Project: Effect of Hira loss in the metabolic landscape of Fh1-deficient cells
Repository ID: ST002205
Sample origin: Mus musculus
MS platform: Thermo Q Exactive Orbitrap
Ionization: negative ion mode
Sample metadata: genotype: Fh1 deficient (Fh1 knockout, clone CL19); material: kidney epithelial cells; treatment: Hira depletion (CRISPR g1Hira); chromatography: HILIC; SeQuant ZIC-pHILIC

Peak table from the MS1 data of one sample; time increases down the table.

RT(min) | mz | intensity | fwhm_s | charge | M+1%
8.78 | 95.014 | 1.5e5 | 49 | - | -
8.78 | 259.986 | 1.2e5 | 9 | - | -
8.78 | 336.131 | 1.2e5 | 6 | - | -
8.78 | 325.185 | 1.2e5 | 5 | - | -
8.78 | 149.097 | 1.1e5 | 56 | - | -
8.78 | 391.148 | 1.1e5 | 9 | - | -
8.78 | 283.083 | 9.4e4 | 13 | - | -
8.78 | 363.005 | 7.9e4 | 7 | - | -
8.80 | 383.101 | 1.0e6 | 21 | - | -
8.80 | 546.174 | 5.5e5 | 24 | - | -
8.80 | 244.120 | 3.0e5 | 38 | - | -
8.80 | 91.778 | 2.1e5 | 25 | - | -
8.80 | 172.143 | 1.9e5 | 253 | - | -
8.80 | 444.087 | 1.5e5 | 24 | - | -
8.80 | 211.062 | 1.4e5 | 64 | - | -
8.80 | 278.982 | 1.4e5 | 46 | - | -
8.80 | 211.002 | 1.4e5 | 8 | - | -
8.80 | 97.030 | 1.3e5 | 18 | - | -
8.80 | 418.190 | 1.3e5 | 28 | - | -
8.80 | 79.956 | 1.2e5 | 13 | - | -
8.80 | 155.083 | 9.8e4 | 7 | - | -
8.80 | 132.030 | 8.9e4 | 8 | - | -
8.80 | 430.157 | 8.8e4 | 8 | - | -
8.80 | 190.016 | 7.9e4 | 23 | - | -
8.80 | 437.163 | 7.7e4 | 14 | - | -
8.80 | 88.049 | 7.6e4 | 17 | - | -
8.82 | 129.033 | 3.9e5 | 61 | - | -
8.82 | 242.104 | 1.8e5 | 46 | - | -
8.82 | 188.093 | 1.5e5 | 31 | - | -
8.82 | 174.077 | 1.4e5 | 29 | - | -
8.82 | 110.976 | 1.2e5 | 7 | - | -
8.82 | 166.062 | 1.2e5 | 5 | - | -
8.82 | 647.248 | 9.2e4 | 12 | - | -
8.82 | 317.125 | 8.7e4 | 22 | - | -
8.82 | 346.128 | 8.7e4 | 13 | - | -
8.83 | 71.014 | 8.3e5 | 3 | 1 | 4
8.83 | 310.115 | 1.9e5 | 7 | - | -
8.83 | 353.110 | 1.4e5 | 16 | - | -
8.83 | 166.041 | 8.8e4 | 16 | - | -
8.83 | 150.056 | 8.4e4 | 8 | - | -
